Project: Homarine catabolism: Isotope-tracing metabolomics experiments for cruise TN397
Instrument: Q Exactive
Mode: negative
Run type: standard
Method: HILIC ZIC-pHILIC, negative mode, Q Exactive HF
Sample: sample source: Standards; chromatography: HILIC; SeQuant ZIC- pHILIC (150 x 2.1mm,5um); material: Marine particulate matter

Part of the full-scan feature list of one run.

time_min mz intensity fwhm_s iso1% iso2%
2.92 115.0139 5.9e4 12 - -
2.92 83.0433 5.5e4 7 - -
2.92 137.0541 4.9e4 7 - -
2.92 227.0144 4.2e4 19 - -
2.94 125.0070 4.6e5 26 - -
2.94 79.9562 3.1e5 25 - -
2.94 473.2833 5.7e4 24 - -
2.94 132.0387 4.9e4 15 - -
2.95 153.9808 1.5e5 14 - -
2.95 203.0934 9.3e4 29 - -
2.95 134.8937 7.5e4 36 - -
2.95 191.0571 6.9e4 15 - -
3.00 88.0029 6.6e4 19 - -
3.00 182.0466 5.1e4 9 - -
3.01 119.0435 4.1e4 5 - -
3.03 123.0666 1.6e5 13 - -
3.03 183.0671 1.2e5 12 - -
3.03 61.0170 1.2e5 13 - -
3.03 179.0569 1.0e5 39 - -
3.03 117.0446 7.5e4 9 - -
3.03 132.0194 6.6e4 14 - -
3.03 93.0191 5.8e4 15 - -
3.03 336.3281 5.6e4 12 - -
3.03 93.0003 5.5e4 14 - -
3.03 189.0892 5.0e4 5 - -
3.03 176.0935 5.0e4 5 - -
3.04 213.0891 1.5e5 20 - -
3.04 114.9350 1.0e5 7 - -
3.04 94.0036 9.5e4 25 - -
3.04 237.0893 9.3e4 6 - -
3.04 176.0572 9.0e4 15 - -
3.04 230.1048 8.8e4 11 - -
3.04 147.0556 6.9e4 5 - -
3.04 149.0542 6.8e4 5 - -
3.04 178.0728 6.7e4 5 - -
3.04 243.0999 6.2e4 9 - -
3.04 152.0821 6.1e4 5 - -
3.04 221.1546 4.6e4 13 - -
3.04 197.0829 4.2e4 10 - -
3.06 223.0736 5.7e4 4 - -
